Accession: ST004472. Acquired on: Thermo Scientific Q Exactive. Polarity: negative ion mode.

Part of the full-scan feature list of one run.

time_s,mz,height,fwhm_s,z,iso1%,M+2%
549,159.092,5.8e4,14,-,-,-
549,378.955,5.8e4,10,-,-,-
549,346.018,4.5e4,13,-,-,-
549,376.958,4.0e4,10,-,-,-
551,390.143,3.5e5,13,1,19,-
551,232.069,3.2e5,84,-,-,-
551,368.161,3.1e5,11,1,26,-
551,142.066,1.9e5,13,-,-,-
551,429.154,1.9e5,10,-,-,-
551,312.908,1.5e5,14,1,23,36
551,407.172,1.3e5,10,-,-,-
551,487.112,1.0e5,10,-,-,-
551,320.997,8.6e4,13,-,-,-
551,89.051,8.3e4,17,-,-,-
551,577.204,6.9e4,6,-,-,-
551,348.139,6.8e4,13,-,-,-
551,122.024,6.1e4,8,-,-,-
551,126.056,6.0e4,8,-,-,-
551,425.123,5.9e4,11,-,-,-
551,131.071,5.2e4,128,-,-,-
551,450.085,4.6e4,6,-,-,-
551,157.077,4.3e4,21,-,-,-
551,148.970,4.1e4,21,-,-,-
552,118.066,2.5e5,18,-,-,-
552,302.106,2.4e5,15,1,16,-
552,247.078,1.8e5,24,-,-,-
552,239.059,1.7e5,13,-,-,-
552,115.920,1.6e5,13,-,-,-
552,235.072,1.1e5,20,-,-,-
552,334.152,1.1e5,14,-,-,-
552,117.928,1.0e5,60,-,-,-
552,338.037,7.0e4,15,-,-,-
552,213.186,6.7e4,121,-,-,-
552,258.921,5.7e4,15,-,-,-
552,261.059,5.2e4,7,-,-,-
552,112.040,5.2e4,27,-,-,-
552,195.906,5.2e4,75,-,-,-
552,194.045,4.9e4,23,-,-,-
552,123.946,4.6e4,10,-,-,-
552,412.125,4.4e4,15,-,-,-
553,94.925,3.4e5,15,-,-,-
553,204.064,3.2e5,21,-,-,-
553,200.048,3.2e5,8,1,12,33
553,72.009,1.9e5,6,-,-,-
553,146.061,1.3e5,18,-,-,-
553,448.102,1.0e5,11,-,-,-
553,158.061,9.8e4,34,-,-,-
553,214.833,9.4e4,15,-,-,-
553,119.035,9.1e4,79,-,-,-
553,88.998,7.6e4,10,-,-,-
553,332.916,6.0e4,11,-,-,-
553,327.181,5.8e4,18,-,-,-
553,250.145,4.9e4,124,-,-,-
553,163.063,4.5e4,18,-,-,-
553,352.213,4.2e4,8,-,-,-
553,157.024,4.2e4,124,-,-,-
555,119.050,3.9e5,17,1,12,-
555,356.171,1.4e5,21,1,24,-
555,445.091,1.3e5,13,-,-,-
555,212.835,9.6e4,18,-,-,-
555,99.926,7.7e4,60,-,-,-
555,119.069,5.9e4,7,-,-,-
555,160.935,5.2e4,20,-,-,-
555,238.004,4.4e4,15,-,-,-
555,80.917,4.3e4,14,-,-,-
555,277.015,4.0e4,13,-,-,-
556,322.061,2.2e5,23,-,-,-
556,165.143,1.7e5,8,-,-,-
556,340.033,1.4e5,21,-,-,-
556,248.054,1.3e5,21,-,-,-
556,330.919,1.2e5,14,-,-,-
556,391.125,8.4e4,8,-,-,-
556,409.091,7.9e4,17,-,-,-
556,192.030,7.8e4,11,-,-,-
556,538.192,7.8e4,11,-,-,-
556,221.800,6.5e4,15,-,-,-
556,367.106,6.3e4,13,-,-,-
556,433.135,6.0e4,13,-,-,-
556,385.108,6.0e4,15,-,-,-
556,342.029,5.8e4,27,-,-,-
556,427.118,5.7e4,17,-,-,-
556,532.176,5.2e4,8,-,-,-
556,327.086,4.8e4,17,-,-,-
556,284.096,4.4e4,17,-,-,-
556,220.146,4.2e4,15,-,-,-
557,109.040,3.3e5,53,-,-,-
557,249.049,1.9e5,20,-,-,-
557,148.040,1.6e5,113,-,-,-
557,209.949,1.2e5,13,-,-,-
557,306.083,1.0e5,27,-,-,-
557,225.064,9.5e4,11,-,-,-
557,262.048,9.3e4,23,-,-,-
557,198.954,7.5e4,11,-,-,-
557,279.989,7.0e4,14,-,-,-
557,122.024,6.2e4,13,-,-,-
557,145.050,5.9e4,21,-,-,-
557,223.798,4.8e4,17,-,-,-
557,256.006,4.7e4,25,-,-,-
557,123.946,4.1e4,18,-,-,-
557,227.004,4.1e4,27,-,-,-
559,158.939,1.1e5,31,-,-,-
559,216.051,9.7e4,10,-,-,-
559,218.006,9.0e4,39,-,-,-
559,185.082,5.2e4,24,-,-,-
560,103.040,4.5e5,16,-,-,-
560,262.022,8.2e4,18,-,-,-
560,216.087,7.2e4,11,-,-,-
560,210.041,6.9e4,8,-,-,-
560,172.142,4.6e4,21,-,-,-
562,189.070,4.3e5,10,-,-,-
562,101.061,3.6e5,134,-,-,-
562,109.040,3.4e5,77,-,-,-
562,138.019,3.3e5,284,-,-,-
562,207.077,7.8e4,20,-,-,-
562,165.019,7.1e4,30,-,-,-
562,411.141,4.4e4,16,-,-,-
563,117.019,1.8e5,34,-,-,-
563,190.051,7.7e4,23,-,-,-
563,238.039,6.9e4,28,-,-,-
563,229.009,6.1e4,24,-,-,-
563,123.858,4.8e4,37,-,-,-
565,267.094,2.8e5,11,-,-,-
565,286.067,8.8e4,31,-,-,-
565,130.931,4.8e4,18,-,-,-
566,124.984,3.9e5,14,-,-,-
566,201.124,1.5e5,10,-,-,-
566,280.050,8.3e4,28,-,-,-
566,204.099,8.3e4,10,-,-,-
566,162.056,8.0e4,51,-,-,-
566,166.014,5.6e4,117,-,-,-
566,105.046,5.1e4,20,-,-,-
566,328.077,4.4e4,24,-,-,-
567,219.101,2.6e5,10,-,-,-
567,445.199,2.2e5,8,-,-,-
567,318.028,2.2e5,11,-,-,-
567,459.196,1.2e5,7,-,-,-
567,240.085,1.1e5,24,-,-,-
567,364.124,1.0e5,11,-,-,-
567,71.013,9.6e4,114,-,-,-
567,388.184,9.3e4,10,-,-,-
567,346.015,9.3e4,13,-,-,-
567,334.020,9.0e4,11,-,-,-
567,298.044,7.4e4,11,-,-,-
567,240.075,5.6e4,11,-,-,-
567,400.054,4.9e4,10,-,-,-
567,344.025,4.8e4,14,-,-,-
567,437.504,4.7e4,6,-,-,-
567,512.286,4.6e4,10,-,-,-
569,300.106,3.0e5,11,-,-,-
569,405.164,7.0e4,10,-,-,-
569,361.039,6.3e4,11,-,-,-
569,282.096,6.2e4,10,-,-,-
569,336.017,6.2e4,10,-,-,-
569,385.073,6.0e4,11,-,-,-
569,223.020,5.7e4,16,-,-,-
569,322.088,5.4e4,14,-,-,-
569,517.154,5.1e4,6,-,-,-
569,444.203,4.5e4,7,-,-,-
569,416.198,4.2e4,10,-,-,-
570,358.065,4.0e4,7,-,-,-
572,181.073,3.1e5,11,-,-,-
572,72.009,6.5e4,10,-,-,-
572,235.061,5.9e4,37,-,-,-
572,183.004,4.7e4,18,-,-,-
573,260.083,1.6e5,34,-,-,-
573,123.989,6.1e4,13,-,-,-
573,143.021,6.0e4,25,-,-,-
575,164.139,4.1e5,10,-,-,-
575,140.964,7.0e4,11,-,-,-
575,180.926,4.2e4,9,-,-,-
576,233.064,1.7e5,39,-,-,-
576,242.078,1.6e5,11,-,-,-
576,156.965,4.0e4,18,-,-,-
577,242.151,1.0e5,8,-,-,-
577,130.107,7.5e4,20,-,-,-
577,141.071,6.8e4,8,-,-,-
577,158.126,6.6e4,128,-,-,-
579,194.046,2.8e5,13,-,-,-
579,214.833,1.4e5,7,-,-,-
579,227.201,1.1e5,154,-,-,-
579,295.166,9.3e4,13,-,-,-
580,164.004,4.0e5,11,-,-,-
580,283.264,2.9e5,139,-,-,-
580,317.148,2.2e5,11,1,11,-
580,155.027,1.5e5,158,-,-,-
580,236.105,1.5e5,22,-,-,-
580,228.038,5.8e4,11,-,-,-
581,113.061,2.2e5,17,-,-,-
581,321.080,1.3e5,13,-,-,-
581,445.199,1.3e5,7,-,-,-
581,371.179,1.1e5,10,-,-,-
581,95.980,1.1e5,65,-,-,-
581,99.045,7.9e4,6,-,-,-
581,382.116,7.4e4,10,-,-,-
581,216.830,7.2e4,17,-,-,-
581,197.087,7.1e4,14,-,-,-
581,280.948,6.8e4,21,-,-,-
581,163.040,5.9e4,51,-,-,-
581,128.900,5.2e4,11,-,-,-
583,170.080,3.1e5,20,-,-,-
583,430.223,1.5e5,11,-,-,-
583,244.099,1.5e5,10,-,-,-
583,377.122,1.5e5,12,-,-,-
583,317.139,1.4e5,17,-,-,-
583,143.071,1.3e5,347,-,-,-
583,214.070,1.3e5,18,-,-,-
583,228.064,1.3e5,20,-,-,-
583,151.040,1.2e5,243,-,-,-
583,225.795,1.0e5,15,-,-,-
583,157.087,1.0e5,274,-,-,-
583,448.195,9.6e4,7,-,-,-
583,96.977,7.6e4,13,-,-,-
583,308.045,7.5e4,15,-,-,-
583,379.118,7.2e4,8,-,-,-
583,170.082,4.8e4,50,-,-,-
583,128.036,4.4e4,13,-,-,-
584,359.150,3.0e5,14,-,-,-
584,409.147,2.0e5,11,-,-,-
584,224.803,1.8e5,18,-,-,-
584,299.138,1.3e5,11,-,-,-
584,343.172,1.3e5,18,-,-,-
584,436.240,1.1e5,6,-,-,-
584,136.862,1.0e5,24,-,-,-
584,221.154,9.5e4,25,-,-,-
584,267.090,9.3e4,28,-,-,-
584,85.029,9.2e4,154,-,-,-
584,198.954,8.6e4,11,-,-,-
584,148.906,8.0e4,7,-,-,-
584,171.831,7.5e4,6,-,-,-
586,218.002,2.6e5,6,-,-,-
586,131.043,2.6e5,11,-,-,-
586,214.833,2.3e5,13,-,-,-
586,221.800,2.1e5,13,-,-,-
586,306.049,1.9e5,17,-,-,-
586,167.836,1.8e5,14,-,-,-
586,223.798,1.7e5,15,-,-,-
586,169.833,1.5e5,15,-,-,-
586,365.167,9.7e4,14,-,-,-
586,164.005,9.5e4,10,-,-,-
586,226.801,7.9e4,10,-,-,-
586,284.267,7.2e4,10,-,-,-
586,323.156,7.1e4,15,-,-,-
586,175.001,7.1e4,31,-,-,-
586,227.075,5.9e4,14,-,-,-
586,151.062,4.4e4,8,-,-,-
586,192.041,4.3e4,39,-,-,-
587,173.004,1.9e5,22,-,-,-
587,147.031,1.3e5,41,-,-,-
587,191.034,1.1e5,49,-,-,-
587,119.035,9.1e4,4,-,-,-
587,289.080,9.1e4,15,-,-,-
587,222.021,7.7e4,15,-,-,-
587,166.064,6.7e4,15,-,-,-
587,89.035,4.4e4,42,-,-,-
588,76.970,2.6e5,65,-,-,-
588,213.093,1.8e5,22,-,-,-
588,185.154,9.0e4,154,-,-,-
588,152.035,6.4e4,143,-,-,-
588,122.024,6.3e4,27,-,-,-
588,153.922,5.8e4,41,-,-,-
588,111.045,4.3e4,17,-,-,-
590,221.093,2.7e5,10,1,14,-
590,212.835,1.8e5,15,-,-,-
590,252.083,8.7e4,27,-,-,-
590,150.002,7.5e4,109,-,-,-
590,180.926,5.2e4,14,-,-,-
590,399.142,4.3e4,20,-,-,-
590,123.858,4.1e4,18,-,-,-
591,131.139,2.2e5,6,-,-,-
591,145.050,4.7e4,8,-,-,-
591,157.050,4.7e4,28,-,-,-
593,96.977,7.0e4,23,-,-,-
593,159.066,4.8e4,58,-,-,-
593,222.936,4.4e4,28,-,-,-
593,582.198,4.2e4,10,-,-,-
593,183.102,4.2e4,27,-,-,-
594,122.025,6.4e4,17,-,-,-
594,144.111,5.1e4,25,-,-,-
595,139.015,9.9e4,20,-,-,-
595,140.963,9.1e4,21,-,-,-
595,189.953,6.7e4,32,-,-,-
595,158.061,4.4e4,21,-,-,-
597,158.939,8.7e4,23,-,-,-
597,137.024,7.7e4,144,-,-,-
597,243.062,4.5e4,9,-,-,-
598,141.070,9.7e4,21,-,-,-
600,221.104,6.6e4,23,-,-,-
601,139.087,7.8e4,10,-,-,-
601,190.121,5.9e4,25,-,-,-
603,105.989,4.1e5,146,-,-,-
603,223.020,9.0e4,17,-,-,-
603,190.051,5.5e4,28,-,-,-
603,189.954,5.0e4,37,-,-,-
604,132.982,1.2e5,30,-,-,-
604,256.995,7.4e4,17,-,-,-
604,236.992,4.7e4,17,-,-,-
604,278.000,4.6e4,20,-,-,-
604,194.955,4.3e4,18,-,-,-
604,123.020,4.0e4,23,-,-,-
605,172.958,4.4e5,46,-,-,-
605,135.971,3.0e5,67,-,-,-
605,124.984,1.2e5,16,-,-,-
605,141.070,1.0e5,28,-,-,-
605,190.026,9.3e4,159,-,-,-
605,130.051,9.1e4,10,-,-,-
605,176.981,6.7e4,35,-,-,-
605,250.981,4.1e4,28,-,-,-
607,95.025,2.7e5,156,-,-,-
607,154.947,2.2e5,46,-,-,-
607,196.994,2.0e5,24,-,-,-
607,192.958,1.2e5,58,-,-,-
607,219.077,1.2e5,22,-,-,-
607,123.989,8.9e4,35,-,-,-
607,232.979,8.7e4,21,-,-,-
607,189.041,7.5e4,55,-,-,-
607,124.051,5.5e4,10,-,-,-
607,240.964,5.2e4,16,-,-,-
607,156.965,4.1e4,28,-,-,-
608,224.165,4.3e5,34,-,-,-
608,123.048,1.8e5,24,-,-,-
608,196.025,1.5e5,42,-,-,-
608,200.023,9.1e4,38,-,-,-
608,165.022,7.7e4,17,-,-,-
608,114.019,7.6e4,142,-,-,-
608,214.083,7.5e4,20,-,-,-
608,221.030,5.7e4,17,-,-,-
608,164.035,5.6e4,23,-,-,-
608,105.979,5.4e4,27,-,-,-
608,138.860,4.2e4,27,-,-,-
610,116.035,4.5e5,7,-,-,-
610,235.072,1.5e5,28,-,-,-
610,174.056,6.8e4,27,-,-,-
610,215.015,6.6e4,44,-,-,-
610,213.015,4.6e4,51,-,-,-
610,246.981,4.6e4,18,-,-,-
611,74.024,1.4e5,17,-,-,-
611,150.056,1.4e5,28,-,-,-
611,87.020,1.2e5,48,-,-,-
611,294.093,1.0e5,18,-,-,-
611,167.071,5.7e4,27,-,-,-
611,94.030,5.6e4,11,-,-,-
611,84.009,5.1e4,17,-,-,-
611,197.048,4.2e4,8,-,-,-
612,121.944,2.0e5,223,-,-,-
612,136.040,9.5e4,28,-,-,-
612,226.120,9.4e4,15,-,-,-
612,328.069,9.2e4,25,-,-,-
612,251.161,7.0e4,14,-,-,-
612,235.181,6.2e4,13,-,-,-
612,145.050,6.0e4,47,-,-,-
614,285.157,4.5e5,14,1,6,-
614,115.040,4.3e5,187,-,-,-
614,286.088,2.3e5,17,1,9,40
614,414.246,1.8e5,10,-,-,-
614,119.035,1.5e5,51,-,-,-
614,314.155,1.4e5,17,-,-,-
614,236.105,1.3e5,20,-,-,-
614,228.064,1.3e5,21,-,-,-
614,365.167,1.1e5,14,-,-,-
614,222.021,1.1e5,15,-,-,-
614,512.226,1.1e5,8,-,-,-
614,254.143,1.0e5,15,-,-,-
614,323.156,9.7e4,12,-,-,-
614,129.893,7.4e4,7,-,-,-
614,448.196,7.1e4,7,-,-,-
614,210.931,6.9e4,39,-,-,-
614,227.986,6.9e4,12,-,-,-
614,227.058,6.6e4,24,-,-,-
614,124.052,4.2e4,11,-,-,-
615,73.029,3.6e5,10,-,-,-
615,168.066,3.4e5,25,-,-,-
615,246.066,3.2e5,20,-,-,-
615,343.172,3.1e5,14,1,17,17
615,170.080,2.9e5,17,-,-,-
615,219.020,2.9e5,12,-,-,-
615,317.139,2.6e5,12,-,-,-
615,336.148,2.6e5,14,1,19,-
615,233.056,1.9e5,14,-,-,-
615,269.121,1.8e5,15,-,-,-
615,149.944,1.5e5,28,-,-,-
615,167.836,1.4e5,14,-,-,-
615,423.286,1.1e5,8,-,-,-
615,214.069,1.1e5,17,-,-,-
615,441.152,1.0e5,14,-,-,-
615,264.032,9.5e4,17,-,-,-
615,120.020,9.0e4,55,-,-,-
615,251.111,7.8e4,8,-,-,-
615,470.215,6.9e4,7,-,-,-
615,117.056,6.5e4,117,-,-,-
615,219.007,6.5e4,25,-,-,-
615,335.105,6.2e4,11,-,-,-
615,157.871,5.9e4,11,-,-,-
615,319.127,5.6e4,6,-,-,-
615,74.962,5.5e4,42,-,-,-
615,220.146,5.2e4,15,-,-,-
617,131.138,4.2e5,10,-,-,-
617,188.046,3.3e5,17,-,-,-
617,430.223,2.9e5,10,1,25,-
617,338.164,1.9e5,14,-,-,-
617,155.874,1.7e5,56,-,-,-
